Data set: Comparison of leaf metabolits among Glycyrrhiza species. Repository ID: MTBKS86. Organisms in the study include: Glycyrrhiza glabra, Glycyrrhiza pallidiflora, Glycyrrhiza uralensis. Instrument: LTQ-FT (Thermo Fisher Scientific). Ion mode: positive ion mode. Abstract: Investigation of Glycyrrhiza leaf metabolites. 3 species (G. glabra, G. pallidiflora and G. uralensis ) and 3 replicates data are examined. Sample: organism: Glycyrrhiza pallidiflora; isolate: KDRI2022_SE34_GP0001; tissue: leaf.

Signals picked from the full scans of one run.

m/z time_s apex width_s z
271.188 1533 2.5e4 11 -
482.260 1533 2.2e4 10 -
495.244 1535 8.6e4 13 1
290.569 1535 7.9e4 14 -
409.110 1535 3.2e4 9 -
517.226 1535 3.0e4 11 1
338.181 1535 2.5e4 10 -
603.123 1535 2.1e4 14 -
290.575 1536 8.7e4 17 -
1161.294 1536 5.9e4 11 1
290.578 1536 4.7e4 14 2
1183.277 1536 4.1e4 11 1
343.137 1536 2.9e4 10 -
439.085 1536 2.2e4 23 -
603.108 1537 3.7e4 14 -
451.124 1537 3.5e4 11 -
271.188 1537 2.4e4 8 -
563.140 1537 2.0e4 14 -
838.386 1539 3.3e4 11 1
433.168 1539 2.2e4 10 -
380.032 1540 5.9e4 8 1
464.177 1540 5.3e4 10 -
469.132 1542 6.4e4 10 1
389.217 1542 4.3e4 6 -
411.196 1542 3.5e4 16 -
433.168 1542 3.0e4 6 -
991.344 1542 2.7e4 8 -
255.112 1542 2.4e4 8 -
428.213 1542 2.3e4 10 -
799.410 1543 9.6e4 7 1
409.111 1543 9.2e4 14 1
794.455 1543 7.3e4 7 1
797.322 1543 5.0e4 9 1
406.233 1543 4.9e4 10 1
411.188 1543 4.8e4 11 1
792.366 1543 3.3e4 10 1
209.154 1543 2.4e4 9 -
473.170 1543 2.2e4 13 -
408.191 1543 2.2e4 6 -
777.428 1543 2.1e4 7 -
799.367 1543 2.0e4 7 1
799.394 1543 2.0e4 7 -
404.144 1543 1.9e4 16 -
510.255 1544 6.2e4 14 1
475.218 1544 2.2e4 13 -
308.001 1546 5.0e4 10 -
515.210 1546 5.0e4 14 1
379.039 1546 2.9e4 24 -
377.145 1547 3.0e4 7 -
403.196 1547 2.4e4 6 -
271.188 1549 2.6e4 7 -
512.270 1549 2.3e4 9 -
461.220 1549 2.1e4 4 -
377.146 1552 4.5e4 7 1
508.239 1552 3.1e4 13 -
513.194 1552 1.9e4 13 -
413.176 1553 3.7e4 13 -
380.032 1555 6.6e4 25 -
460.204 1555 6.3e4 12 1
410.186 1555 6.0e4 6 -
391.196 1555 4.6e4 6 -
465.180 1555 3.9e4 13 -
460.212 1555 3.9e4 13 -
465.168 1555 3.2e4 13 1
379.039 1555 3.1e4 12 1
434.170 1555 2.1e4 8 -
465.159 1556 5.5e4 12 1
705.238 1556 4.1e4 10 1
855.364 1556 3.6e4 9 -
700.282 1556 3.0e4 9 1
471.154 1556 2.8e4 8 -
271.188 1556 2.3e4 9 -
846.414 1556 2.3e4 11 1
627.769 1556 2.1e4 8 -
387.197 1558 5.9e4 14 -
406.175 1558 4.5e4 9 2
851.369 1558 4.3e4 9 -
1123.679 1559 1.1e5 32 1
794.418 1559 1.0e5 9 1
409.172 1559 6.9e4 14 1
387.207 1559 4.9e4 10 1
773.397 1559 4.9e4 7 1
404.217 1559 4.4e4 12 1
599.272 1559 4.2e4 10 2
798.413 1559 4.2e4 9 -
408.212 1559 4.0e4 12 -
803.368 1559 3.7e4 9 1
413.167 1559 3.6e4 10 -
777.391 1559 3.5e4 9 1
799.331 1559 3.2e4 7 1
601.270 1559 2.8e4 7 -
850.408 1559 2.7e4 11 -
408.172 1559 2.3e4 9 2
659.253 1559 2.3e4 12 -
391.186 1559 2.0e4 10 -
781.387 1559 2.0e4 7 -
625.177 1559 1.9e4 14 -
795.337 1561 3.6e4 7 1
593.333 1561 3.0e4 10 -
995.476 1561 3.0e4 10 -
799.358 1561 2.5e4 10 -
643.357 1561 2.2e4 14 -
225.149 1561 2.0e4 7 -
654.297 1561 2.0e4 12 -
207.138 1561 2.0e4 6 -
786.398 1561 2.0e4 8 -
791.327 1562 4.2e4 9 1
404.170 1562 4.1e4 10 -
790.366 1562 3.7e4 8 -
786.372 1562 2.9e4 9 1
476.177 1562 1.9e4 14 -
795.364 1564 5.5e4 13 -
790.408 1564 5.2e4 8 1
791.353 1564 3.2e4 10 -
597.267 1564 2.9e4 9 2
589.323 1564 2.2e4 10 -
459.184 1565 8.9e4 13 1
400.207 1565 5.0e4 11 1
389.214 1565 4.7e4 17 -
787.317 1565 4.4e4 11 1
400.214 1565 4.3e4 13 -
377.042 1565 4.1e4 19 -
595.262 1565 3.6e4 8 -
565.134 1565 3.3e4 17 1
782.362 1565 3.1e4 11 -
1125.685 1565 2.5e4 24 1
712.358 1565 2.4e4 8 -
854.346 1565 2.3e4 13 1
787.343 1565 2.2e4 8 -
535.145 1565 2.1e4 17 -
454.215 1565 2.1e4 17 -
289.070 1565 2.0e4 5 -
467.144 1565 1.9e4 13 -
405.162 1567 5.5e4 14 -
330.174 1567 4.5e4 13 -
405.169 1567 3.9e4 13 -
639.347 1567 3.1e4 11 -
859.301 1567 2.7e4 8 -
390.219 1567 2.3e4 6 -
402.165 1567 2.2e4 8 -
383.192 1567 2.1e4 15 -
405.179 1567 2.1e4 15 -
459.170 1567 1.9e4 13 -
850.335 1569 9.9e4 12 1
793.384 1569 4.9e4 9 1
855.273 1569 2.9e4 10 -
583.166 1569 2.7e4 8 -
855.242 1569 2.7e4 8 -
1059.399 1569 2.6e4 11 -
482.260 1569 2.5e4 10 -
850.287 1569 2.4e4 10 1
923.223 1571 7.2e4 11 1
451.110 1571 6.1e4 13 1
918.268 1571 5.6e4 11 1
697.162 1571 5.0e4 13 1
289.071 1571 5.0e4 11 -
473.091 1571 3.7e4 15 1
389.222 1571 3.1e4 13 -
799.410 1571 2.8e4 13 1
901.241 1571 2.6e4 9 -
788.429 1571 2.4e4 9 -
289.065 1571 2.0e4 13 -
861.317 1573 7.6e4 9 1
389.207 1573 5.6e4 13 1
308.001 1573 5.5e4 7 -
856.361 1573 4.6e4 11 1
451.119 1573 4.0e4 16 -
411.188 1573 3.7e4 13 -
377.042 1573 3.5e4 12 -
394.207 1573 2.7e4 9 -
411.195 1573 2.5e4 15 -
399.163 1573 2.4e4 11 -
286.065 1573 2.0e4 12 -
773.175 1576 4.3e4 10 1
795.197 1576 3.7e4 10 -
439.144 1576 3.5e4 11 -
773.201 1576 3.3e4 10 1
271.188 1576 2.7e4 11 -
371.207 1578 4.4e4 7 -
406.244 1578 2.0e4 13 -
553.156 1580 5.2e4 42 -
627.156 1580 3.6e4 13 -
473.170 1580 2.7e4 13 -
788.246 1581 2.4e4 17 -
575.137 1581 2.3e4 30 -
291.086 1581 2.1e4 8 -
380.032 1583 5.7e4 14 -
330.174 1583 5.6e4 8 -
423.090 1583 2.1e4 19 -
379.039 1584 2.8e4 6 -
793.201 1585 2.0e4 17 1
380.032 1588 5.8e4 7 -
408.258 1588 4.4e4 6 -
379.039 1590 2.7e4 15 1
413.203 1592 5.0e4 10 1
406.207 1592 3.7e4 7 1
413.210 1592 3.5e4 10 -
475.185 1592 2.0e4 10 -
373.222 1594 9.2e4 11 1
373.213 1594 2.0e4 10 -
